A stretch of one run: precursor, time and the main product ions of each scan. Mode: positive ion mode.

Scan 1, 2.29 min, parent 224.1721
strong (>30%): 93.0690 124.1133
medium (5-30%): 91.0528 95.0812 96.0798 125.1158 140.1081
weak (<5%): 94.0700 109.0951 137.0966 141.1103 197.1415

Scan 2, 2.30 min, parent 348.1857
strong (>30%): 124.1151 348.1823
medium (5-30%): 93.0660
weak (<5%): 91.0552 96.0838 121.1100 122.0378 137.0587 150.0619 175.0450 185.1227 202.0530 214.1100 216.1483 223.0249 224.1658 238.1654 265.0840 270.0959 287.0504 299.0963 318.1476 332.1658 333.1689

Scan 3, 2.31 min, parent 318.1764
strong (>30%): 93.0702 124.1132 224.1645
medium (5-30%): 125.1132 142.1188 145.0290 151.0495 173.0251 180.1061 269.0390 300.1184 303.1368

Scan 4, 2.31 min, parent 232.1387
strong (>30%): 91.0528 93.0687 105.0330 110.0976 232.1357
medium (5-30%): 92.0561 111.0992
weak (<5%): 94.0689 106.0360 122.0607 124.1187 125.1132 188.1151

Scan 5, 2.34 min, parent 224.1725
strong (>30%): 93.0691 124.1141
medium (5-30%): 91.0533 96.0804 125.1157 140.1084
weak (<5%): 92.0566 94.0688 95.0808 108.0822 109.0934 137.0955 141.1120

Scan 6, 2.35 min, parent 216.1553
strong (>30%): 91.0526 93.0686 124.1129 140.1076
medium (5-30%): 92.0554 94.0686 98.0968 107.0834 110.0948 125.1141 135.0801 142.1229
weak (<5%): 95.0804 96.0803 105.0698 108.0842 109.0940 126.0943 137.0927 196.1320 198.1507

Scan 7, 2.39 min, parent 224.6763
strong (>30%): 91.0539 93.0694 124.1137
medium (5-30%): 95.0808 96.0801 125.1168 140.1089
weak (<5%): 92.0562 94.0703 98.0952 108.0818 109.0953 137.0964 141.1109

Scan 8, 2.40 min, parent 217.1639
strong (>30%): 91.0525 93.0684 124.1123
medium (5-30%): 94.0691 95.0799 96.0815 109.0964 110.0970 115.0548 125.1171 126.0951 128.0632 129.0718 137.0975 140.1102 141.0707 145.0656 155.0625 157.0676 158.0736 159.0500 160.0470 169.0641 173.0597 174.0682 186.0700 201.0909 217.1599

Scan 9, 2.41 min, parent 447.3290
strong (>30%): 124.1129 447.3224
medium (5-30%): 96.0792 324.2188
weak (<5%): 93.0697 125.1160 224.1687 325.2237 362.2023

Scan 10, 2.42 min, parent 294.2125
strong (>30%): 294.2099
medium (5-30%): 91.0546 93.0699 224.1625
weak (<5%): 110.0960 111.1042 121.1006 124.1123 129.0656 203.0903 222.1438

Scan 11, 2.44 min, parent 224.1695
strong (>30%): 93.0693 124.1139
medium (5-30%): 91.0532 95.0802 96.0803 125.1162 140.1085 224.1685
weak (<5%): 92.0573 94.0699 98.0951 108.0815 109.0956 137.0970 141.1122

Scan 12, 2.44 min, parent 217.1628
strong (>30%): 91.0537 93.0685 124.1138
medium (5-30%): 92.0561 95.0817 96.0831 109.0860 110.0960 125.1149 137.0985 140.1072 217.1608
weak (<5%): 99.0834 107.0895 126.0975 131.0631 142.1233 196.1339 198.1498

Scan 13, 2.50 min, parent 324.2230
strong (>30%): 124.1136 322.2034 324.2218
medium (5-30%): 91.0503 93.0671 96.0797 98.9721 105.0717 119.0841 121.0820 122.0346 125.1167 135.0820 137.0578 145.0751 169.0569 175.0772 207.0678 232.0926 233.0922
weak (<5%): 94.0699 110.0987 126.0267 203.0836 247.0735 271.0667 284.3041 305.0887

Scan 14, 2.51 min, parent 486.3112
strong (>30%): 124.1137 324.2542 486.3055
medium (5-30%): 96.0790 125.1165 224.1686 325.2605
weak (<5%): 93.0699 94.0657 223.1642 306.2425 326.2559 411.1423 447.3198 448.3230 484.2443 484.7531

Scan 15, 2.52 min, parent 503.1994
strong (>30%): 137.0610 175.0784 199.0777 251.1092 279.1045 291.1039 292.1096 311.1302 323.1281
medium (5-30%): 138.0630 161.0623 187.0770 219.0838 231.0827 247.0784 248.0846 252.1131 259.0779 260.0847 263.1087 276.0811 277.0882 280.1110 293.1130 295.1324 308.1044 312.1331 324.1331

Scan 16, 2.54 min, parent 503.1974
strong (>30%): 137.0608 175.0779 251.1097 279.1061 280.1088 291.1027 292.1118 311.1300 323.1317
medium (5-30%): 138.0663 161.0623 187.0763 199.0776 219.0847 231.0826 247.0772 248.0832 252.1136 259.0781 260.0811 263.1078 276.0835 277.0833 293.1154 308.1091 312.1357 324.1329 340.2504

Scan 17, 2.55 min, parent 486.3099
strong (>30%): 124.1121 486.3056
medium (5-30%): 324.2561 325.2616 484.2366
weak (<5%): 91.0583 93.0694 96.0853 110.0998 113.0614 125.1216 207.0671 209.0475 224.1646 225.1825 246.1595 269.1059 285.1130 299.1562 306.2404 308.1870 342.9806 354.1556 367.0956 368.0858 447.3210 448.3173 484.7549

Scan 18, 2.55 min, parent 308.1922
strong (>30%): 91.0505 93.0697 105.0695 110.0978 142.1246
medium (5-30%): 106.9905 108.0840 117.0748 124.1123 137.1002 235.1629 270.2789 306.1720

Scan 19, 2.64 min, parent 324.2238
strong (>30%): 124.1132
medium (5-30%): 91.0534 93.0679 125.1129
weak (<5%): 94.0749 95.0836 109.0309 109.0999 140.1080 142.1259 235.1517 236.1671 280.2149

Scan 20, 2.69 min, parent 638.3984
strong (>30%): 124.1140 142.1252 458.3276 460.3435 638.3915
medium (5-30%): 93.0685 96.0804 125.1175 143.1271 238.1469 239.1534 440.3169 459.3317 461.3468 476.3373 477.3402
weak (<5%): 91.0523 95.0837 140.1078 636.3230

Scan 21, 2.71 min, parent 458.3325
strong (>30%): 458.3286
medium (5-30%): 124.1138 142.1245 238.1470 239.1537
weak (<5%): 91.0528 93.0683 96.0806 125.1167 143.1270 240.1566

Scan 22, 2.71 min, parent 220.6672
strong (>30%): 91.0531 93.0684 105.0728 124.1124 131.0861 142.1231
medium (5-30%): 94.0713 95.0855 96.0801 107.0819 110.0941 116.0596 117.0719 119.0857 120.0854 125.1163 128.0597 129.0681 140.1125 141.0661 145.1060 149.1223 155.0614 158.0759 159.1162 187.1426
weak (<5%): 133.1030 143.0838

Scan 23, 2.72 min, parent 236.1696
strong (>30%): 93.0684 124.1141
medium (5-30%): 91.0530 94.0682 95.0756 96.0797 108.0825 122.0969 125.1177 140.1092 141.1098
weak (<5%): 92.0577 97.0810 107.0820 109.0889 121.0959 130.0847 133.1031 134.0962 135.1169 142.1281

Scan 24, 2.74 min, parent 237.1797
strong (>30%): 93.0687 124.1133
medium (5-30%): 91.0528 94.0671 95.0847 96.0789 140.1083 237.1758
weak (<5%): 92.0585 107.0845 108.0849 109.0878 125.1154 129.0742 133.1090 145.1005 174.0691

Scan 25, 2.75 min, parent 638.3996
strong (>30%): 124.1136 142.1242 458.3275 460.3455 638.3904
medium (5-30%): 96.0804 125.1165 238.1471 239.1549 240.1588 440.3140 459.3331 461.3472 476.3376 477.3416 636.3725
weak (<5%): 93.0690 140.1112 143.1254 147.1190 354.2397 441.3207 454.2314 462.3520 478.3458

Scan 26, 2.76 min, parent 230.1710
strong (>30%): 91.0512 93.0687 124.1130
medium (5-30%): 92.0549 94.0722 107.0860 110.0952 125.1167 140.1088 142.1241
weak (<5%): 95.0837 96.0783 97.0645 105.0673 109.0990 117.0753 121.0961 135.1170 145.0957 146.1058 161.0884 164.1147 184.1348 224.1773

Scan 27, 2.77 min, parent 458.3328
strong (>30%): 124.1124 266.1786 458.3273
medium (5-30%): 93.0709 125.1151 142.1254 143.1310 213.1319 238.1446 250.1776 267.1787 294.1744 312.1926 350.2309
weak (<5%): 105.0769 110.0987 207.0659 230.1641 231.0644 237.1640 251.1251 273.0798 293.2867 325.1100 363.2709 413.0888 418.1489 456.3185

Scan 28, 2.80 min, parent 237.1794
strong (>30%): 93.0689 124.1124
medium (5-30%): 91.0531 95.0682 119.0861 125.1167 127.8589 135.1427 140.1072 237.1765
weak (<5%): 142.1151

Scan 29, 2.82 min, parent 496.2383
strong (>30%): 124.1124 496.2323
medium (5-30%): 93.0697 239.1535 321.0454 352.2451 415.2201 494.3443
weak (<5%): 149.0684 228.0507 240.1445 243.1430 255.1057 256.1798 271.1177 284.1325 298.1864 309.1163 318.0700 328.1077 336.1911 338.0934 359.1029 363.0938 468.3297 476.3348 477.3267 494.2395

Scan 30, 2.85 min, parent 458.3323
strong (>30%): 458.3260
medium (5-30%): 124.1137 142.1236 238.1469 266.1780
weak (<5%): 91.0527 93.0683 125.1175 143.1230 239.1525 240.1572 250.1846 267.1842 301.0820 374.2643 456.2905

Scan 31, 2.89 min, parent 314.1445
strong (>30%): 117.0348 121.0648 145.0296 177.0565
medium (5-30%): 91.0541 93.0662 103.0529 104.0632 122.0709 134.0374 135.0467 146.0347 149.0613 178.0641 270.2740 281.8391
weak (<5%): 94.0693 118.0385 133.1015 163.0391 195.0587 256.8934 301.0614 312.2690

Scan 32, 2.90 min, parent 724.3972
strong (>30%): 124.1137 423.0844 458.3261 722.3215
medium (5-30%): 93.0677 96.0770 110.0985 125.1158 142.1248 207.0684 238.1423 240.1596 261.0297 264.0664 272.0682 279.0423 291.0424 353.0995 413.1648 424.0844 440.3167 459.3347 460.3410 461.3381 476.3389 525.2392 544.3285 680.4061

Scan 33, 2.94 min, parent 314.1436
strong (>30%): 117.0356 121.0649 145.0302 177.0576
medium (5-30%): 91.0538 93.0689 103.0534 122.0718 146.0347 149.0607 178.0595
weak (<5%): 104.0581 118.0417 124.1130 134.0397 135.0458 150.0607 204.0639 220.1007

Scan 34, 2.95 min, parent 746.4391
strong (>30%): 345.2428 746.4328
medium (5-30%): 113.0599 277.1836 346.2472 347.2577 406.3329
weak (<5%): 95.0828 97.0267 104.1070 114.0620 121.1042 124.1136 127.0390 141.0540 142.0605 143.0728 147.1164 183.1044 209.1187 227.1784 233.1544 255.2160 278.1834 327.2331 348.2645 363.2550 407.3385

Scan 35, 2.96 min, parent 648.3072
strong (>30%): 124.1122 648.3002
medium (5-30%): 125.1160 468.2588 469.2620
weak (<5%): 91.0517 93.0686 95.0838 96.0792 109.1044 110.0981 119.0820 140.1073 157.1005 163.0414 173.1405 201.0879 271.0690 324.2166 325.2301 338.0992 450.2523 466.2443 467.7585 469.5616 470.2684 604.3252 646.3106

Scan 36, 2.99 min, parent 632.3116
strong (>30%): 124.1135 632.3054
medium (5-30%): 125.1151 468.2600 469.2621
weak (<5%): 91.0528 93.0688 96.0818 137.0929 147.0473 324.2175 327.1555 450.2445 470.2616 588.3329

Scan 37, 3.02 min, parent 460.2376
strong (>30%): 110.0973 458.3250
medium (5-30%): 93.0696 105.0700 107.0894 111.0975 119.0820 121.0662 124.1144 128.1075 133.0962 142.1214 147.1070 184.9722 213.1337 223.1011 224.1353 265.1595 273.0902 277.1825 280.1405 288.1023 291.0712 309.1011 367.1128 368.1263 377.1297 378.2780

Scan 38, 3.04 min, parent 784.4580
strong (>30%): 124.1134 142.1251 442.3331 444.3466 460.3431 784.4476
medium (5-30%): 93.0684 96.0802 125.1169 140.1077 143.1272 238.1462 239.1530 374.2700 424.3216 443.3338 445.3491 461.3449
weak (<5%): 91.0527 95.0826 97.0278 121.1018 127.0396 446.3523 462.3490 622.3934

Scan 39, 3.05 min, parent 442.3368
strong (>30%): 442.3333
medium (5-30%): 124.1133 142.1245 238.1463
weak (<5%): 91.0522 93.0684 96.0799 125.1174 143.1275 239.1541

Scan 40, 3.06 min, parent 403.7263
strong (>30%): 124.1133 142.1247 363.0932 365.1042 403.7203
medium (5-30%): 93.0679 96.0802 125.1174 238.1470 239.1513 362.2687 364.0909 366.1077
weak (<5%): 91.0528 113.0602 121.1018 143.1289 201.0145 222.1689 240.1594 245.0659 261.0316 279.0392 345.2408 347.0936 358.1012 367.1109 374.2675

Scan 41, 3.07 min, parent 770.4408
strong (>30%): 110.0954 428.3160
medium (5-30%): 93.0680 121.1008 126.0920 128.1042 177.0608 224.1345 289.0579 301.0836 303.1495 360.2585 429.3185 430.3312 507.3030 770.4429
weak (<5%): 137.0653 138.0597 287.0431 354.6715 355.6686 361.2444 375.2008 384.1813 410.2925 436.2018 447.3269 767.4129

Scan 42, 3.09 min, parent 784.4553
strong (>30%): 124.1127 442.3315 444.3476 460.3432 784.4437
medium (5-30%): 96.0803 125.1162 142.1239 238.1459 239.1503 374.2710 443.3342 445.3445 461.3441
weak (<5%): 93.0698 95.0837 110.0963 127.0388 140.1080 143.1259 323.1588 375.2706 376.2883 424.3230 425.3189 462.3412 622.4011

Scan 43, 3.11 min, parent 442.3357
strong (>30%): 142.1253 442.3306
medium (5-30%): 124.1135 239.1436 339.1211 440.1995
weak (<5%): 92.0500 93.0592 96.0809 140.1046 175.0772 197.1299 219.0917 224.1636 238.1499 266.1030 267.0874 275.1005 282.1472 293.0848 307.0914 337.1036 338.1300 345.2652 368.1137 440.3170

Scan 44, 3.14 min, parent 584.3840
strong (>30%): 584.3757
medium (5-30%): 113.0592 277.1802 345.2438 346.2474 347.2556 406.3316
weak (<5%): 93.0663 104.1061 105.0684 114.0627 115.0434 119.0854 124.1139 135.1166 137.0906 141.0549 142.0636 196.1104 200.1222 209.1179 215.1387 227.1768 275.7188 278.1863 327.2364 404.3127 407.3366

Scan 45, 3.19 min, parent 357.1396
strong (>30%): 137.0196 219.0181 247.0036 261.0160 264.0009 274.9940 277.0055 278.0119 279.0206 289.0037 307.0072 308.0109
medium (5-30%): 191.0355 218.0076 233.9962 235.0096 246.0015 248.0074 251.0300 262.9948 273.9818 290.0015 290.9861 291.9903 294.0046 295.0107 309.0179 321.0286

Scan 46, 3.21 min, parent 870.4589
strong (>30%): 124.0754 442.2039 443.1996 444.2110 460.2045
medium (5-30%): 91.0288 95.0533 125.0794 142.0792 234.9163 238.0703 239.0864 267.0226 374.1495 375.1655 445.2119 461.2064 473.0228 492.9724
weak (<5%): 96.0493 140.0655 207.0069 373.0236 410.0170 417.0150 460.9617 512.1414 641.0487

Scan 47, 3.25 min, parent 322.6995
strong (>30%): 124.0762 142.0814
medium (5-30%): 91.0251 93.0386 96.0533 96.9948 105.0337 117.0339 119.0482 125.0848 133.0647 134.0629 143.0838 147.0647 238.0762 239.0814 303.1270 320.1280 321.1290
weak (<5%): 240.0901 294.1123

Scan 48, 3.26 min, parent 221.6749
strong (>30%): 91.0268 93.0393 105.0386 124.0769 142.0824
medium (5-30%): 94.0455 95.0539 96.0520 98.0640 103.0211 107.0528 108.0428 117.0369 119.0529 120.0547 121.0675 121.8963 125.0776 131.0471 140.0704 143.0871 147.0779
weak (<5%): 97.0027 123.0860 145.0641

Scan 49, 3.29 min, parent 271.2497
strong (>30%): 95.0836 105.0696 107.0827 109.1082 119.0863 121.1006 122.9266 123.1148 131.0849 133.1031 145.1072 147.1239 149.1339 159.1153 161.1448 173.1372 181.0278 215.1801
medium (5-30%): 135.1209 187.1480 201.1895

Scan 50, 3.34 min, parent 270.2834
strong (>30%): 270.2820
medium (5-30%): 105.0683 211.0801
weak (<5%): 91.0584 157.1050 158.1087 159.1217

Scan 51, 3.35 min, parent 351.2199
strong (>30%): 351.2156
medium (5-30%): 244.0781 265.0495 266.1091 272.0694 280.2899 281.1480 289.1095 292.2286 293.1244 321.1287 322.1244 322.2379 349.1217
weak (<5%): 151.0511 252.1604 278.0944 295.1231 307.1053 317.1168

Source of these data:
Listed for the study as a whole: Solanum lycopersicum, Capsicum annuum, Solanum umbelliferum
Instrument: micrOTOF-Q II
Run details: extract: ethyl acetate:methanol:water 2:2:1; material: stem
Title: 3D Nightshades MTQ
